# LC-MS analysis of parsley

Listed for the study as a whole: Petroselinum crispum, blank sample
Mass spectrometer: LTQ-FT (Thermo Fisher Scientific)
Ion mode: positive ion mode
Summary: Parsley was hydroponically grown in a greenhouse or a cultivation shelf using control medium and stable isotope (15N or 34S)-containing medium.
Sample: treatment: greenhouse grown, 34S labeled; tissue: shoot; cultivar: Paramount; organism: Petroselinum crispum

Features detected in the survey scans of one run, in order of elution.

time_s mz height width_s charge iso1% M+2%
2499 465.2332 1.4e5 14 1 20 -
2503 432.2257 7.1e5 16 1 14 3
2503 460.2574 1.7e5 14 1 17 -
2505 480.2437 6.5e5 14 1 16 2
2509 476.3064 3.3e5 14 1 18 2
2509 458.2233 1.2e5 14 1 19 -
2513 696.4012 4.5e5 12 1 26 5
2519 681.1665 2.2e5 14 1 30 5
2521 373.1130 1.7e5 18 1 16 -
2521 390.1396 1.3e5 16 1 18 -
2524 462.2721 3.3e6 16 1 14 2
2524 490.3043 2.8e5 16 1 18 3
2524 409.2252 2.7e5 12 1 17 3
2526 611.1606 6.9e5 12 1 26 3
2528 534.3122 3.8e5 14 1 18 2
2532 536.1976 1.8e5 18 1 22 4
2534 482.2594 4.7e5 12 1 16 2
2540 564.3587 5.9e5 12 1 20 3
2546 372.2225 9.9e5 16 1 13 1
2548 478.2285 2.0e5 16 1 20 -
2548 711.1774 1.5e5 14 1 31 10
2550 599.1964 1.8e6 12 1 25 4
2552 401.1808 1.2e5 16 1 18 -
2554 436.2179 3.3e5 19 1 19 2
2556 344.1335 2.2e6 21 1 12 1
2556 608.2191 1.3e5 15 1 28 -
2558 740.4284 1.2e5 13 1 39 10
2560 670.2349 2.3e5 19 1 32 -
2562 473.2020 1.7e5 17 1 22 -
2564 476.2516 2.0e6 15 1 14 2
2564 504.2839 1.8e5 13 1 19 -
2564 441.2152 1.7e5 15 1 16 -
2565 609.1452 5.4e5 13 1 26 5
2567 520.3331 2.6e5 13 1 23 3
2571 402.2693 1.8e6 15 1 13 1
2571 385.2432 2.5e5 15 1 16 -
2573 522.2913 1.5e5 12 1 23 -
2579 506.2983 2.8e6 12 1 16 2
2579 453.2516 2.2e5 14 1 18 -
2579 534.3307 1.6e5 14 1 19 -
2581 430.1343 5.3e5 20 1 17 2
2581 578.3387 2.1e5 16 1 26 5
2583 413.1079 1.3e5 22 1 23 -
2587 484.2753 3.6e5 14 1 20 2
2589 690.2396 4.6e5 10 1 33 -
2589 608.3855 3.5e5 14 1 25 3
2591 549.2537 1.2e6 14 1 23 3
2591 727.2085 2.3e5 22 1 32 9
2597 480.2441 2.6e5 36 1 22 2
2603 690.2396 5.3e5 12 1 31 6
2603 611.1610 2.2e5 12 1 27 5
2608 503.1905 2.0e6 14 1 24 2
2608 608.2188 4.9e5 16 1 23 -
2608 522.2913 1.6e5 16 1 24 -
2609 538.2284 4.4e5 14 1 22 3
2613 734.2299 1.5e5 13 1 35 8
2617 520.2780 1.4e6 13 1 15 2
2617 485.2417 1.4e5 15 1 22 -
2621 416.2485 2.4e6 17 1 14 1
2621 564.3594 2.9e5 13 1 23 5
2621 841.3519 1.3e5 13 1 45 10
2623 488.1764 5.8e5 17 1 20 2
2623 471.1498 4.2e5 17 1 21 2
2623 399.2226 2.5e5 17 1 16 -
2625 467.2854 1.6e5 13 1 23 -
2627 550.3247 2.4e6 14 1 19 3
2627 497.2780 2.3e5 12 1 22 3
2627 578.3574 1.2e5 14 1 27 -
2636 446.2953 3.1e6 16 1 16 1
2636 697.1978 4.8e5 14 1 32 5
2636 429.2694 3.8e5 14 1 18 -
2649 503.2483 7.8e5 14 1 21 2
2649 371.2063 3.1e5 14 1 18 -
2653 434.2021 1.3e5 20 1 19 3
2655 499.1810 3.2e5 14 1 21 2
2655 516.2076 2.1e5 16 1 26 3
2657 503.1914 1.3e5 16 1 25 -
2659 374.1445 2.1e5 18 1 17 -
2663 467.2849 4.4e5 12 1 19 2
2665 564.3043 8.1e5 14 1 16 3
2665 345.0829 1.7e5 18 1 16 -
2667 581.1503 4.6e5 14 1 24 2
2667 608.3856 2.3e5 14 1 24 4
2669 594.3506 2.2e6 14 1 19 3
2669 541.3044 1.3e5 14 1 18 -
2675 404.1914 4.4e5 14 1 15 1
2683 388.2359 6.9e5 14 1 12 2
2687 460.2746 2.2e6 16 1 17 1
2687 443.2489 2.2e5 16 1 18 -
2689 436.2180 2.2e5 22 1 19 -
2691 694.2197 4.0e5 16 1 26 5
2693 490.3215 3.5e6 14 1 18 1
2693 473.2958 4.2e5 14 1 18 2
2695 787.2086 6.1e5 14 1 34 7
2695 817.2197 1.6e5 12 1 38 -
2697 682.1613 1.2e5 14 1 31 10
2703 505.2637 3.4e6 12 1 21 2
2703 373.2220 6.8e5 12 1 17 1
2707 813.2091 3.3e5 44 1 34 -
2709 638.3774 1.1e6 12 1 23 3
2709 608.3309 6.3e5 12 1 19 3
2711 652.4120 1.2e5 13 1 36 6
2717 433.1127 5.5e5 12 1 17 1
2717 847.2297 2.1e5 23 1 41 10
2720 817.2183 5.2e5 23 1 32 9
2720 414.2334 1.5e5 12 1 18 -
2721 567.1711 1.9e5 16 1 28 -
2726 695.1451 9.2e5 15 1 27 5
2732 450.1970 4.9e5 12 1 17 -
2732 467.2852 1.3e5 14 1 22 -
2734 433.1705 6.0e5 14 1 17 2
2738 430.1342 1.5e6 19 1 15 1
2738 845.2721 3.0e5 11 1 35 11
2738 635.2555 2.0e5 16 1 33 7
2738 681.2246 1.8e5 11 1 28 -
2740 413.1079 6.5e5 19 1 17 2
2740 697.1620 6.1e5 15 1 33 6
2740 825.2100 4.1e5 15 1 39 10
2740 842.2365 2.9e5 15 1 39 12
2740 497.1143 2.5e5 13 1 19 -
2740 460.2941 1.2e5 19 1 26 -
2742 432.2621 2.0e6 15 1 13 2
2742 667.1516 4.0e5 13 1 28 6
2742 397.2255 2.1e5 15 1 16 5
2743 488.1759 2.8e6 17 1 18 2
2743 900.2792 3.8e5 15 1 42 12
2743 555.1563 2.4e5 13 1 21 6
2743 348.1292 1.8e5 17 1 14 -
2743 325.1131 1.7e5 15 1 14 -
2743 289.0919 1.2e5 13 1 13 -
2745 471.1493 2.6e6 15 1 16 2
2745 534.3483 1.9e6 13 1 19 2
2745 307.1023 1.3e6 15 1 10 1
2745 504.3019 6.6e5 17 1 19 3
2745 883.2519 3.2e5 15 1 35 11
2745 958.3207 3.0e5 13 1 41 12
2745 719.2043 2.9e5 15 1 30 9
2745 777.2466 2.8e5 13 1 32 12
2745 517.3226 2.5e5 13 1 23 -
2745 941.2947 2.3e5 13 1 47 16
2745 613.1984 2.3e5 13 1 25 4
2747 682.4053 2.7e5 13 1 25 4
2749 652.3582 4.6e5 14 1 22 4
2749 1035.3011 4.0e5 10 1 41 15
2749 516.2084 1.5e5 19 1 18 -
2751 977.2594 2.5e5 10 1 46 14
2757 565.1415 5.9e5 33 1 36 7
2759 565.1542 2.6e7 27 1 26 5
2764 433.1712 3.0e5 19 1 19 -
2770 1129.3034 2.2e6 31 1 53 17
2779 726.4319 1.4e5 14 1 32 8
2784 696.3846 3.5e5 13 1 26 6
2784 993.2902 1.4e5 15 1 44 14
2786 446.1661 5.2e5 17 1 17 2
2786 429.1393 5.1e5 17 1 17 -
2788 578.3745 1.5e6 13 1 23 3
2790 561.3492 1.5e5 15 1 25 5
2792 476.2879 4.7e6 14 1 13 2
2794 441.2518 3.7e5 14 1 17 3
2794 1159.3173 3.0e5 18 1 53 20
2794 548.3287 1.9e5 18 1 26 5
2798 1189.3289 5.7e5 12 1 54 19
2800 595.1649 5.9e6 14 1 23 3
2800 449.1083 2.5e5 14 1 18 2
2808 488.1768 1.6e5 17 1 20 -
2812 667.1499 1.4e6 13 1 27 5
2814 697.1623 2.1e5 14 1 30 7
2816 740.4111 2.0e5 14 1 31 8
2822 595.1507 2.2e5 24 1 40 7
2824 595.1648 1.1e7 20 1 25 4
2824 1189.3253 1.5e6 18 1 58 19
2830 622.4008 1.1e6 14 1 24 4
2836 520.3035 1.3e5 16 1 31 -
2838 520.3141 4.8e6 16 1 17 2
2838 485.2780 4.9e5 12 1 17 3
2838 373.2224 2.1e5 14 1 16 -
2838 597.1820 1.5e5 10 1 26 5
2840 438.2337 3.0e5 14 1 18 -
2850 651.1544 8.0e6 15 1 26 5
2850 1301.3088 2.6e5 15 1 61 24
2868 666.4274 4.3e5 13 1 27 5
2870 900.3797 1.5e5 11 1 44 12
2874 433.1124 1.9e6 15 1 18 1
2874 865.2208 1.4e5 12 1 42 13
2878 564.3401 4.9e6 12 1 21 2
2878 529.3044 4.4e5 16 1 22 3
2880 679.2987 2.6e5 12 1 30 6
2884 486.2552 1.2e5 13 1 18 -
2890 1302.3137 8.3e5 46 1 51 19
2899 651.1676 4.7e5 25 1 42 11
2899 710.4565 1.4e5 16 1 38 -
2899 641.4001 1.2e5 20 - - -
2899 661.2142 1.2e5 7 - - -
2901 651.1540 7.1e7 25 1 29 6
2903 651.1362 1.3e6 35 1 51 11
2906 646.2382 1.6e5 16 - - -
2906 656.1446 1.5e5 18 - - -
2910 490.1931 1.9e5 18 1 25 -
2915 608.3678 3.0e6 12 1 25 3
2915 573.3319 2.4e5 16 1 25 -
2922 1301.3108 1.3e6 46 - - -
2922 598.2300 2.7e5 22 1 31 5
2934 1331.3205 4.7e5 24 1 64 28
2939 434.2027 2.0e5 17 1 21 -
2943 627.3242 1.5e5 19 1 32 7
2947 617.3581 2.0e5 14 1 26 5
2947 457.2077 1.3e5 18 1 24 -
2949 652.3933 2.1e6 14 1 25 4
2949 681.1843 1.6e5 32 - - -
2953 1362.3339 6.7e5 42 - - -
2955 446.1661 2.0e5 6 - - -
2957 681.1650 2.3e7 40 1 33 6
2959 1361.3304 1.0e6 42 - - -
2959 681.1463 7.3e5 38 1 35 8
2960 1363.3384 2.9e5 40 1 33 12
2964 551.1409 1.5e5 19 1 29 -
2966 446.1660 9.3e5 19 1 16 1
2968 679.2971 2.8e6 16 1 34 6
2968 429.1397 3.2e5 18 1 19 -
2968 1109.3029 1.4e5 18 1 49 17
2968 411.1292 1.4e5 18 - - -
2978 696.4193 1.5e6 12 1 27 5
2980 651.1549 2.1e6 59 1 26 5
2991 737.1313 2.1e5 23 1 45 11
2993 737.1549 9.2e6 17 1 30 7
2993 1473.3136 1.5e5 15 1 73 35
2999 459.2228 3.5e5 16 1 19 3
3003 665.2083 6.0e5 14 1 28 6
3005 740.4464 6.3e5 12 1 29 6
3005 823.2311 1.8e5 14 1 34 12
3013 466.2649 3.5e5 16 1 17 -
3017 713.3240 2.4e5 18 1 29 8
3021 609.1822 2.0e5 12 1 26 4
3032 784.4736 2.0e5 12 1 40 8
3036 519.1123 1.3e7 19 1 21 3
3036 1037.2211 6.0e5 17 1 50 15
3036 1255.2655 1.5e5 21 1 57 24
3038 519.1018 2.9e5 23 1 31 4
3042 767.1673 2.3e5 37 1 32 7
3052 466.2649 1.6e5 14 1 16 -
3068 737.1930 3.7e5 17 1 33 7
3068 1067.2324 1.3e5 15 1 51 17
3072 549.1229 5.2e6 34 1 21 3
3072 1097.2438 1.7e5 30 - - -
3074 679.1876 1.8e5 19 1 31 7
3079 677.2822 2.9e5 13 1 33 6
3093 549.1602 1.7e5 15 1 27 3
3098 610.2343 3.1e5 16 1 23 4
3107 857.2138 1.4e5 15 1 42 11
3109 460.1812 2.6e5 17 1 17 2
3132 607.1652 1.5e6 15 1 27 4
3132 466.2644 6.0e5 25 1 19 2
3134 751.2063 2.1e6 17 1 32 6
3134 693.1661 6.9e5 17 1 28 5
3140 442.2648 1.6e5 13 1 24 -
3149 721.2333 6.6e5 15 1 31 6
3154 695.1805 1.6e6 18 1 29 6
3171 827.2025 1.8e5 15 1 41 13
3184 797.1914 4.2e5 15 1 37 9
3203 466.2644 2.2e5 15 1 20 2
3225 635.1593 1.6e6 15 1 27 4
3256 655.1648 6.9e5 13 1 29 5
3264 807.2320 1.6e6 15 1 36 8
3271 635.1973 1.3e5 15 1 28 6
3293 642.1818 3.2e5 17 1 27 5
3295 625.1539 2.3e6 15 1 28 5
3304 490.1707 2.0e5 23 1 22 3
3337 655.1661 1.6e5 13 1 32 5
3341 634.2130 6.8e5 22 1 28 5
3344 617.1861 8.7e5 22 1 26 4
3344 453.1393 3.6e5 19 1 18 2
3350 395.0970 9.1e5 24 1 16 1
3350 1134.3118 2.3e5 22 1 60 22
3350 413.1082 1.2e5 22 1 16 -
3352 559.1438 2.9e6 24 1 24 3
3352 1117.2857 2.6e5 20 1 61 20
3355 576.1705 1.9e6 24 1 25 3
3370 490.1708 1.9e5 17 1 24 2
3395 634.2124 3.8e6 23 1 29 5
3395 471.1495 1.8e6 23 1 18 2
3395 1250.3981 6.5e5 21 1 64 25
3397 453.1387 5.0e6 23 1 18 1
3397 617.1859 4.0e6 23 1 29 4
3397 1069.3218 7.0e5 17 1 52 17
3397 1233.3708 6.8e5 19 1 62 27
3397 905.2738 6.4e5 19 1 42 12
3397 680.3030 3.1e5 12 1 34 6
3397 649.2140 1.5e5 14 1 32 5
3397 634.1952 1.3e5 25 1 37 -
3397 435.1293 1.3e5 21 1 24 -
3397 678.3074 1.2e5 15 1 46 -
3399 721.1994 3.8e5 14 1 31 7
3406 1175.3283 5.7e5 12 1 59 22
3406 1192.3561 4.3e5 12 1 65 25
3406 847.2314 4.3e5 12 1 36 12
3406 1011.2797 3.6e5 12 1 50 19
3406 490.1716 1.4e5 24 - - -
3417 436.1243 2.6e5 32 1 22 -
3419 395.0968 7.2e6 29 1 14 1
3419 1117.2825 2.4e6 29 1 55 19
3419 789.1877 2.1e6 29 1 34 8
3419 953.2374 6.8e5 29 1 49 15
3419 559.1314 1.8e5 30 1 29 5
3422 413.1077 1.8e6 30 1 14 2
3422 807.2000 3.6e5 29 1 38 13
3422 541.1352 1.3e5 26 1 32 -
3424 559.1441 4.9e6 29 1 24 3
3424 576.1708 3.4e6 36 1 23 4
3424 1183.2823 1.5e5 25 1 57 21
3432 1134.3110 1.1e6 33 1 56 18
3449 833.2496 3.0e5 15 1 38 12
3453 473.1442 1.2e5 20 1 21 3
3509 305.1018 2.9e5 19 1 16 1
3514 490.1706 1.8e5 20 1 23 2
3520 735.2113 1.0e6 17 1 32 7
3533 559.1444 1.7e5 24 1 28 3
3566 735.2126 1.3e5 21 1 36 8
3587 983.3181 1.2e5 15 1 48 15
3592 559.1441 3.3e5 24 1 25 4
3592 576.1707 2.6e5 24 1 26 4
3770 1112.6200 2.6e5 75 - - -
3785 1112.3699 2.6e5 80 2 78 -
3785 1148.6397 1.8e5 87 2 78 -
3788 1148.3899 1.3e5 80 2 140 -
3798 1112.1205 1.6e5 80 1 71 3
3854 928.4623 3.2e5 16 1 47 13
3854 926.4674 1.4e5 16 1 44 -
3866 316.2844 2.0e5 12 1 16 -
3933 666.3689 2.0e5 16 1 30 7
4082 1210.1505 1.2e5 74 1 38 -
4093 490.2859 2.2e5 19 1 16 5
4095 446.2598 2.1e5 20 1 15 5
4223 552.2536 1.6e5 15 1 29 3
4233 1092.3153 2.5e5 24 1 14 -
4233 1092.0649 1.9e5 22 2 107 -
4233 1092.8170 1.5e5 22 1 7 -
4309 247.0600 1.2e5 26 1 14 -
4321 217.0494 4.4e5 17 1 11 1
4326 694.3996 5.7e5 19 1 33 6
4326 677.3734 3.3e5 17 1 34 6
4363 599.4087 4.6e5 22 1 39 7
4374 404.2063 4.4e5 24 1 19 2
4374 387.1798 3.2e5 19 1 20 2
4374 811.3084 1.4e5 22 1 43 10
4376 790.3794 1.9e5 19 1 44 12
4397 504.3161 6.8e5 16 1 25 3
4397 469.2792 2.8e5 19 1 23 3
4397 615.4039 1.8e5 27 1 40 11
4399 487.2899 1.5e5 20 1 25 -
4399 325.2371 1.4e5 19 1 18 -
4406 694.4004 1.4e5 18 1 34 6
4416 505.1639 1.5e6 17 1 32 5
4416 254.0891 9.1e5 25 1 8 1
4418 253.0854 8.0e6 21 1 0 -
4432 768.4585 1.5e5 19 1 37 7
4450 724.4317 3.1e5 19 1 32 6
4464 259.1804 1.9e5 23 1 16 -
4467 680.4054 6.2e5 19 1 28 5
4486 636.3791 1.0e6 17 1 25 4
4495 476.2769 1.9e5 19 1 22 -
4506 592.3530 1.2e6 22 1 20 5
4527 548.3271 1.3e6 19 1 17 5
4535 317.1018 1.9e5 19 1 17 -
4537 287.0909 5.5e6 8 - - -
4546 317.1019 1.4e5 10 - - -
4547 287.0908 9.3e6 21 1 11 1
4547 573.1756 3.1e5 22 1 30 5
4549 287.0873 1.5e5 21 1 13 -
4553 504.3015 1.1e6 21 1 19 6
4553 746.2809 1.5e5 19 1 47 13
4561 660.3953 1.5e5 52 - - -
4577 460.2748 1.3e6 20 1 14 5
4581 696.4163 1.3e5 18 1 37 7
4585 220.1694 5.5e5 8 1 9 -
4597 439.3314 6.0e5 20 1 28 4
4599 220.1694 1.3e6 22 1 12 1
4599 518.3236 3.5e5 18 1 24 3
4605 221.1728 1.5e5 26 - - -
4607 416.2490 3.4e5 24 1 15 6
4655 1102.3177 1.7e5 24 - - -
4658 1102.8166 5.9e5 24 1 14 1
4658 1102.5669 4.2e5 24 2 119 -
4660 1103.3193 3.3e5 24 1 7 -
4665 599.4094 1.4e5 20 1 42 9
4692 209.1170 7.0e5 16 1 13 1
4692 250.1436 3.9e5 29 1 14 1
4692 194.0936 1.5e5 31 1 10 -
4697 209.1171 7.3e5 17 1 13 1
4701 478.2920 1.1e6 19 1 22 2
4728 341.2109 3.8e5 21 1 20 2
4728 376.2480 2.3e5 21 1 20 2
4730 359.2211 8.6e5 21 1 19 2
4767 672.4157 3.6e5 20 1 31 5
4769 655.3896 2.4e5 20 1 28 6
4778 478.2919 1.2e6 20 1 21 2
4831 234.1851 4.8e5 24 1 11 1
4833 520.3388 1.2e6 22 1 22 2
4865 532.3474 4.3e5 21 1 26 3
4865 353.2685 1.2e5 21 1 21 -
4868 583.4138 4.9e5 17 1 39 7
